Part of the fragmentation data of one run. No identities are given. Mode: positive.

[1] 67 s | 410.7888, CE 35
(89.060;87)
(112.028;84)
(133.086;100)
(140.132;89)
(196.874;76)
(211.903;70)

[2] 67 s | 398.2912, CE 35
(125.037;78)
(132.826;71)
(185.115;96)
(275.917;73)
(318.846;83)
(339.379;100)

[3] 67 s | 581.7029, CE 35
(89.060;100)
(177.112;70)
(289.232;65)
(487.373;71)
(497.984;68)

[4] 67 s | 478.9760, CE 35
(69.976;57)
(89.060;100)
(90.921;62)
(96.015;52)
(133.086;89)
(135.831;55)
(227.974;60)
(310.910;60)

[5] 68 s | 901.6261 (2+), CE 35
(173.463;100)
(430.380;22)
(516.665;20)
(528.125;19)
(554.349;23)
(603.535;27)
(621.176;21)
(665.137;24)
(793.083;20)
(1136.349;25)

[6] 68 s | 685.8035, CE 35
(89.060;100)
(120.939;38)
(133.086;83)
(215.892;39)
(240.786;38)
(250.797;38)
(253.062;38)
(400.180;37)
(400.371;39)
(487.181;43)
(552.603;43)
(627.533;43)
(657.691;39)

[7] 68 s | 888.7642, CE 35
(122.110;40)
(122.877;40)
(133.086;100)
(147.158;49)
(190.934;50)
(236.136;56)
(256.878;51)
(367.818;64)
(376.273;67)
(384.407;65)
(412.114;58)

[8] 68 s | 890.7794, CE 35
(437.042;32)
(498.597;37)
(524.458;39)
(582.058;43)
(610.440;36)
(613.544;96)
(613.602;100)
(732.679;36)
(809.753;35)

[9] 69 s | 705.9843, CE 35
(89.060;30)
(133.087;15)
(145.519;15)
(173.456;73)
(173.465;100)
(294.016;15)

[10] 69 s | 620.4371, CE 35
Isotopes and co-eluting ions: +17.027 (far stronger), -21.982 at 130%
(89.059;32)
(121.065;20)
(133.086;19)
(177.112;8)
(248.092;9)
(277.216;16)
(603.408;26)
(607.558;10)
(620.441;100)

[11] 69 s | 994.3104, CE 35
(111.110;53)
(122.965;55)
(133.086;85)
(145.091;78)
(148.848;60)
(153.084;62)
(155.076;70)
(155.171;74)
(160.866;62)
(183.123;66)
(184.007;66)
(184.852;75)
(201.246;79)
(265.878;71)
(332.676;85)
(334.965;70)
(366.777;79)
(393.034;100)
(428.490;81)
(458.742;77)
(769.112;100)
(945.696;85)

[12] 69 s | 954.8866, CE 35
(104.963;46)
(153.162;66)
(170.141;58)
(170.869;56)
(196.998;63)
(258.325;66)
(260.147;83)
(269.256;79)
(293.737;67)
(435.355;80)
(435.914;100)
(494.920;74)

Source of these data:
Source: Homo sapiens
Mass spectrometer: Obitrap ID-X Tribrid
Study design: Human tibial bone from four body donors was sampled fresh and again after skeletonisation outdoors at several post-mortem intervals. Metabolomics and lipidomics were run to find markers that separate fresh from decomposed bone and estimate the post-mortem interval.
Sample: time: 834 days post-mortem; clinical group: deceased body donor; material: tibial bone; method: reversed-phase C18, positive ESI, lipidomics; decomposition stage: Skeletonised
Project: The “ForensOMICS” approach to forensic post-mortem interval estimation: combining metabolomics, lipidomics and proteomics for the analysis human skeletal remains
